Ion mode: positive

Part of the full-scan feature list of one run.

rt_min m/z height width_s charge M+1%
3.85 785.046 5.2e3 3 3 113
3.86 866.874 6.5e3 2 - -
3.86 866.666 5.5e3 3 - -
3.86 867.065 6.0e3 3 - -
3.86 867.270 4.4e3 2 - -
3.86 866.465 4.0e3 2 - -
3.90 808.099 3.6e3 2 - -
3.90 986.722 3.3e3 2 - -
3.90 853.126 3.1e3 1 3 103
3.90 786.422 4.1e3 3 3 89
3.90 943.499 4.0e3 3 - -
3.90 822.606 3.7e3 2 - -
3.91 399.769 5.1e3 27 - -
3.91 822.436 4.3e3 3 - -
3.93 943.908 3.4e3 3 - -
3.93 815.438 3.1e3 3 - -
3.93 786.598 9.0e3 15 - -
3.93 815.624 4.3e3 2 - -
3.93 815.829 4.1e3 2 - -
3.93 679.857 3.9e3 3 - -
3.93 751.703 3.7e3 3 - -
3.93 908.485 3.6e3 2 2 178
3.94 760.585 2.1e4 21 - -
3.94 908.741 6.2e3 3 2 66
3.94 812.771 4.7e3 3 - -
3.94 762.588 3.4e3 8 - -
3.94 680.024 3.2e3 2 - -
3.94 813.125 3.1e3 3 - -
3.94 744.081 4.9e3 2 - -
3.95 787.601 4.5e3 19 - -
3.95 849.394 3.6e3 4 - -
3.95 883.346 1.4e4 5 - -
3.95 832.952 4.4e3 2 - -
3.95 761.402 3.1e3 4 - -
3.96 942.238 1.6e4 2 - -
3.96 883.662 7.4e3 3 - -
3.96 744.294 4.0e3 4 - -
3.97 942.302 1.5e4 4 - -
3.97 883.535 1.2e4 4 - -
3.97 721.482 8.7e3 2 - -
3.97 890.473 4.1e3 3 - -
3.97 797.004 1.5e4 2 - -
3.97 942.370 1.4e4 6 - -
3.97 688.551 1.3e4 2 - -
3.97 890.825 1.2e4 4 - -
3.97 797.316 9.6e3 3 - -
3.97 782.567 8.9e3 15 - -
3.97 785.422 8.5e3 5 - -
3.97 688.689 8.0e3 2 - -
3.98 797.110 1.6e4 6 - -
3.98 890.711 1.1e4 6 - -
3.98 831.445 9.6e3 3 - -
3.98 946.378 8.8e3 2 - -
3.98 761.590 8.8e3 18 - -
3.98 688.825 3.7e3 3 - -
3.98 799.376 3.5e3 3 - -
3.99 783.570 4.6e3 11 - -
3.99 744.191 4.5e3 4 - -
3.99 757.401 1.2e4 2 - -
3.99 808.573 3.2e3 9 - -
4.00 946.630 3.9e3 3 - -
4.00 726.779 6.0e3 2 - -
4.00 727.182 5.0e3 2 - -
4.00 900.475 4.5e3 3 - -
4.00 714.718 3.8e3 2 - -
4.00 658.242 3.3e3 3 - -
4.01 808.579 3.2e3 5 - -
4.01 198.940 1.4e4 1 - -
4.01 273.955 5.5e3 5 - -
4.01 188.915 5.4e3 2 - -
4.02 756.546 1.1e4 6 - -
4.02 797.004 9.3e3 5 - -
4.03 836.184 8.2e3 3 - -
4.03 239.962 4.7e3 4 - -
4.03 721.576 4.1e3 4 - -
4.04 690.846 5.8e3 5 - -
4.04 946.441 4.8e3 2 - -
4.04 785.480 4.1e3 2 - -
4.05 239.966 4.5e3 2 - -
4.05 890.766 5.5e3 2 - -
4.06 657.235 1.6e4 13 - -
4.06 366.140 9.4e3 15 - -
4.06 847.456 3.9e3 3 - -
4.06 808.590 3.4e3 8 - -
4.07 512.196 5.1e3 14 - -
4.07 992.782 4.8e3 2 - -
4.07 688.552 5.3e3 4 - -
4.07 992.589 3.7e3 3 - -
4.08 846.778 4.1e3 3 2 85
4.08 846.947 3.7e3 3 3 95
4.09 658.238 4.6e3 12 - -
4.09 803.292 3.7e3 6 - -
4.09 788.620 3.5e3 9 - -
4.09 832.453 3.5e3 3 - -
4.10 722.295 3.8e3 2 - -
4.12 836.074 5.6e3 8 - -
4.13 296.116 4.7e3 2 - -
4.13 756.545 4.2e3 4 - -
4.13 239.962 4.1e3 4 - -
4.14 782.568 5.0e3 4 - -
4.14 299.110 4.7e3 3 - -
4.14 841.398 4.0e3 2 - -
4.14 934.267 3.4e3 3 - -
4.14 740.086 3.1e3 2 - -
4.16 988.763 6.3e3 2 - -
4.16 797.213 5.1e3 3 - -
4.17 375.233 4.3e3 2 - -
4.17 933.781 3.1e3 3 - -
4.18 239.966 4.9e3 3 - -
4.21 487.152 3.4e3 2 - -
4.22 226.178 4.1e3 2 - -
4.22 357.137 3.6e3 3 - -
4.23 266.174 7.0e3 3 - -
4.24 239.962 5.4e3 4 - -
4.26 306.241 1.5e4 2 - -
4.27 439.165 4.0e3 3 - -
4.27 929.225 3.9e3 5 - -
4.27 786.592 3.6e3 2 - -
4.27 479.142 2.3e4 3 1 17
4.27 247.244 1.5e4 2 - -
4.27 292.073 3.5e3 2 - -
4.28 290.073 7.6e3 4 - -
4.29 202.216 7.6e3 2 - -
4.31 353.230 6.4e3 3 - -
4.31 262.113 4.3e3 3 - -
4.35 262.236 9.9e3 3 - -
4.35 199.183 9.8e3 3 - -
4.39 226.215 3.2e3 2 - -
4.40 246.151 4.2e3 4 - -
4.41 216.098 4.3e3 2 - -
4.41 126.989 3.4e3 15 - -
4.42 181.084 8.4e3 2 - -
4.43 210.184 3.2e3 3 - -
4.45 129.977 3.1e3 18 - -
4.46 219.896 3.5e3 27 - -
4.51 188.919 1.1e4 1 - -
4.51 318.879 1.0e4 3 - -
4.51 101.949 7.7e3 88 - -
4.51 273.955 6.8e3 14 - -
4.51 280.096 4.7e3 1 - -
4.54 927.218 3.2e3 4 - -
4.54 181.122 3.1e3 3 - -
4.55 760.579 5.4e3 3 - -
4.56 557.219 6.7e3 2 1 31
4.60 287.173 7.2e3 3 - -
4.60 177.952 3.5e3 26 - -
4.62 301.076 6.2e3 7 - -
4.62 367.135 5.7e3 3 - -
4.64 760.584 6.4e3 37 - -
4.64 90.526 4.0e3 5 - -
4.64 250.177 1.0e4 6 1 14
4.67 255.945 1.1e4 7 - -
4.67 126.989 4.0e3 9 - -
4.67 279.092 9.8e3 118 - -
4.67 282.903 3.1e3 13 - -
4.70 271.188 9.3e3 4 - -
4.72 223.063 3.3e3 2 - -
4.74 292.153 1.7e4 3 1 15
4.75 239.966 7.3e3 7 - -
4.75 236.999 4.6e3 165 - -
4.76 334.275 1.0e4 2 - -
4.76 156.040 7.6e3 138 - -
4.77 334.270 1.0e4 3 - -
4.77 129.978 3.3e3 21 - -
4.78 359.290 3.5e3 2 - -
4.80 320.294 4.0e3 2 - -
4.80 255.942 1.1e4 4 - -
4.81 112.977 1.3e4 109 - -
4.83 355.263 8.4e3 2 1 23
4.83 353.156 7.1e3 3 1 14
4.83 272.936 7.7e3 3 - -
4.86 309.131 1.6e4 3 1 15
4.86 272.933 8.1e3 61 - -
4.87 218.151 4.8e3 32 - -
4.87 255.157 3.5e3 2 - -
4.88 282.903 3.6e3 8 - -
4.88 167.551 3.6e3 3 - -
4.88 219.896 3.5e3 33 - -
4.88 129.979 3.1e3 5 - -
4.89 231.907 5.5e3 21 - -
4.89 350.140 3.1e3 3 - -
4.89 171.139 3.4e3 2 - -
4.90 256.954 3.2e3 37 - -
4.91 208.943 5.5e3 176 - -
4.91 257.975 3.2e3 14 - -
4.92 605.546 3.6e3 3 - -
4.93 282.907 3.3e3 6 - -
4.95 344.219 4.6e3 3 - -
4.97 700.129 1.2e4 3 1 36
4.97 684.161 1.0e4 3 1 39
4.97 348.076 6.7e3 2 2 42
4.97 336.571 5.3e3 4 2 42
4.97 357.083 8.2e3 4 2 44
4.97 557.165 3.7e3 4 1 38
4.98 348.081 7.0e3 4 - -
4.98 288.291 9.7e3 2 1 20
4.98 385.305 4.2e3 3 - -
4.98 245.080 3.8e3 3 - -
5.01 188.917 8.0e3 1 - -
5.01 151.035 7.0e3 109 - -
5.01 273.955 6.2e3 46 - -
5.01 229.143 4.1e3 11 - -
5.01 259.992 4.1e3 2 - -
5.01 77.040 3.7e3 1 - -
5.02 158.960 9.9e3 119 - -
5.02 255.945 1.3e4 25 - -
5.02 257.979 3.3e3 7 - -
5.03 272.257 7.9e3 3 - -
5.03 254.246 4.7e3 3 - -
5.05 260.238 3.3e3 3 - -
5.06 129.979 3.4e3 70 - -
5.07 200.237 2.1e4 3 1 13
5.08 184.002 1.2e4 122 - -
5.09 110.008 1.4e4 109 - -
5.09 443.233 3.3e3 3 - -
5.10 229.139 3.1e3 9 - -
5.11 535.205 1.5e4 2 1 23
5.11 318.107 9.5e3 3 1 16
5.12 147.035 3.6e3 121 - -
5.12 282.903 3.6e3 18 - -
5.16 327.008 3.3e3 4 - -
5.16 214.252 8.4e3 3 1 17
5.16 348.989 5.9e3 4 - -
5.17 350.987 5.0e3 4 - -
5.17 82.014 5.0e3 131 - -
5.18 239.966 8.4e3 32 - -
5.19 419.241 6.0e3 2 - -
5.19 327.177 4.1e3 3 - -
5.19 256.299 6.4e3 3 - -
5.19 218.151 4.9e3 52 - -
5.20 289.104 3.5e3 3 - -
5.21 242.282 4.6e3 6 - -
5.22 230.246 2.2e4 3 1 14
5.22 228.267 6.9e3 3 - -
5.23 627.540 3.5e3 3 - -
5.23 272.933 8.4e3 47 - -
5.25 219.896 3.2e3 12 - -
5.27 238.216 5.6e3 3 - -
5.29 839.264 3.2e3 3 - -
5.29 839.665 3.2e3 3 - -
5.29 839.458 3.3e3 3 - -
5.29 847.055 3.2e3 2 - -
5.32 174.127 1.8e4 3 1 14
5.32 126.994 4.4e3 3 - -
5.32 185.114 6.5e3 119 - -
5.32 126.990 4.7e3 19 - -
5.33 280.263 1.2e4 3 1 19
5.33 219.899 3.3e3 3 - -
5.34 209.190 3.1e3 5 - -
5.35 324.236 7.8e3 3 1 22
5.35 134.116 4.4e3 124 - -
5.36 219.896 3.1e3 2 - -
5.39 231.907 5.4e3 18 - -
5.39 255.945 1.2e4 61 - -
5.39 239.966 8.0e3 8 - -
5.40 73.531 4.0e3 117 - -
5.41 229.139 3.3e3 19 - -
5.41 437.193 2.3e4 3 1 22
5.41 453.168 7.2e3 3 1 27
5.41 415.211 6.9e3 3 1 25
5.41 358.297 3.5e3 3 - -
5.41 514.313 3.2e3 2 - -
5.44 346.198 1.8e4 3 1 16
5.44 429.368 1.7e4 3 1 25
5.44 230.119 5.6e3 3 2 37
5.44 293.210 3.9e3 2 - -
5.45 325.138 9.8e3 2 1 16
5.45 159.076 9.2e3 3 - -
5.45 307.128 8.9e3 3 1 16
5.45 482.321 7.0e3 2 1 29
5.45 521.218 5.3e3 3 1 35
5.45 268.261 3.3e3 3 - -
5.46 256.954 3.3e3 48 - -
5.48 168.023 4.1e3 124 - -
5.48 627.533 3.8e3 79 - -
5.49 337.233 4.5e3 6 - -
5.49 293.209 5.7e3 4 - -
5.49 237.002 3.8e3 3 - -
5.49 395.325 3.2e3 3 1 27
5.50 468.307 6.8e3 3 1 25
5.51 457.230 8.9e3 3 1 29
5.51 88.954 1.9e4 2 - -
5.51 318.879 1.0e4 2 - -
5.51 231.908 7.2e3 46 - -
5.51 77.038 3.5e3 1 - -
5.52 167.012 1.8e4 113 - -
5.52 539.208 8.0e3 3 1 26
5.53 760.577 6.5e3 4 - -
5.54 531.266 6.9e3 3 1 31
5.54 318.300 1.2e4 3 1 19
5.54 272.200 1.2e4 3 - -
5.54 258.278 3.9e3 3 - -
5.54 603.539 3.2e3 3 - -
5.55 256.168 3.9e3 3 - -
5.55 603.533 3.3e3 65 - -
5.57 459.378 4.9e3 3 1 34
5.57 288.200 6.6e3 3 1 20
5.59 455.385 7.3e3 3 1 25
5.59 627.533 3.7e3 12 - -
5.60 426.262 7.9e3 3 1 21
5.61 382.316 1.0e4 3 1 21
5.61 760.584 6.7e3 37 - -
5.61 175.133 6.3e3 3 - -
5.62 225.911 3.9e3 59 - -
5.62 149.061 3.1e3 2 - -
5.62 104.106 1.7e4 6 - -
5.62 253.633 1.6e4 3 2 27
5.62 490.292 7.0e3 3 1 25
5.62 552.259 4.0e3 3 1 33
5.64 357.276 4.3e3 3 - -
5.64 176.554 3.3e3 43 - -
5.64 263.201 1.3e4 3 1 16
5.65 476.277 3.5e3 2 - -
5.66 452.275 4.6e3 3 - -
5.66 500.276 1.3e4 3 1 23
5.66 282.903 3.6e3 2 - -
5.67 278.638 7.6e3 3 - -
5.67 350.255 4.9e3 6 1 27
5.68 266.641 7.1e3 4 - -
5.69 290.638 9.0e3 3 2 30
5.69 228.267 1.6e4 2 - -
5.70 228.270 1.5e4 3 - -
5.70 239.966 7.9e3 7 - -
5.70 399.769 3.2e3 53 - -
5.71 241.175 3.4e3 3 - -
5.71 165.988 3.2e3 26 - -
5.71 282.907 3.2e3 2 - -
5.73 300.288 1.4e4 3 1 20
5.73 322.273 5.8e3 3 - -
5.73 252.269 3.6e3 2 - -
5.74 149.060 7.6e3 3 - -
5.74 126.989 4.3e3 24 - -
5.75 215.092 5.0e3 68 - -
5.75 125.083 3.2e3 6 - -
5.75 237.002 3.7e3 2 - -
5.76 445.338 3.5e3 4 1 30
5.76 512.335 3.3e3 3 - -
5.77 416.337 7.7e3 3 - -
5.77 447.180 6.6e3 3 1 21
5.77 410.265 5.9e3 3 1 24
5.77 490.225 5.1e3 3 1 29
5.77 434.268 4.2e3 3 1 29
5.77 311.257 4.0e3 3 - -
5.77 282.903 3.3e3 5 - -
5.78 245.615 7.3e3 3 - -
5.78 474.255 4.7e3 4 - -
5.78 325.197 4.5e3 3 - -
5.79 374.315 4.6e3 3 1 30
5.79 242.282 5.2e3 2 1 24
5.80 267.139 1.5e4 5 - -
5.80 275.644 5.1e3 4 - -
5.80 236.999 3.7e3 3 - -
5.80 578.276 1.2e4 4 1 28
5.80 494.554 8.6e3 2 - -
5.80 308.616 7.3e3 4 2 33
5.80 258.650 5.0e3 4 1 25
5.80 595.266 3.5e3 5 1 31
5.81 627.537 3.4e3 5 - -
5.82 372.310 2.2e4 3 1 18
5.82 239.966 7.3e3 4 - -
5.82 165.991 3.3e3 2 - -
5.82 502.292 1.1e4 4 1 23
5.83 304.301 1.2e4 3 1 21
5.83 422.265 1.0e4 3 1 21
5.83 482.325 9.1e3 3 1 22
5.83 258.281 7.2e3 2 1 14
5.83 304.297 1.2e4 3 1 22
5.83 258.278 6.2e3 3 1 16
5.84 277.236 8.6e3 3 1 16
5.84 361.272 3.5e3 11 1 29
5.84 505.297 5.7e3 3 1 29
5.84 322.295 4.9e3 2 1 20
5.85 272.933 7.0e3 11 - -
5.85 464.315 4.5e3 3 - -
5.85 321.263 1.9e4 3 - -
5.86 511.158 1.3e4 3 1 25
5.86 527.131 8.4e3 3 1 22
5.86 325.197 5.2e3 3 - -
5.86 366.320 3.3e3 3 1 20
5.86 256.299 4.3e3 4 1 20
5.87 267.143 5.2e3 3 - -
5.88 302.305 1.9e4 3 1 19
5.88 284.295 5.1e3 3 1 23
5.88 337.272 5.1e3 4 - -
5.88 627.540 3.3e3 3 - -
5.88 478.292 1.1e4 3 1 23
5.90 415.352 1.9e4 3 1 22
5.90 239.969 6.7e3 3 - -
5.90 282.903 3.3e3 3 - -
5.90 568.340 1.3e4 3 1 31
5.90 303.646 4.8e3 2 - -
5.91 542.320 1.1e4 3 1 26
5.91 604.291 5.1e3 3 1 32
5.91 321.625 3.5e3 3 2 41
5.91 627.532 3.4e3 15 - -
5.91 584.373 6.6e3 3 1 35
5.91 271.656 3.5e3 3 2 44
5.92 544.338 2.2e4 3 1 25
5.92 311.663 3.2e3 3 2 40
5.92 291.646 6.8e3 3 2 30
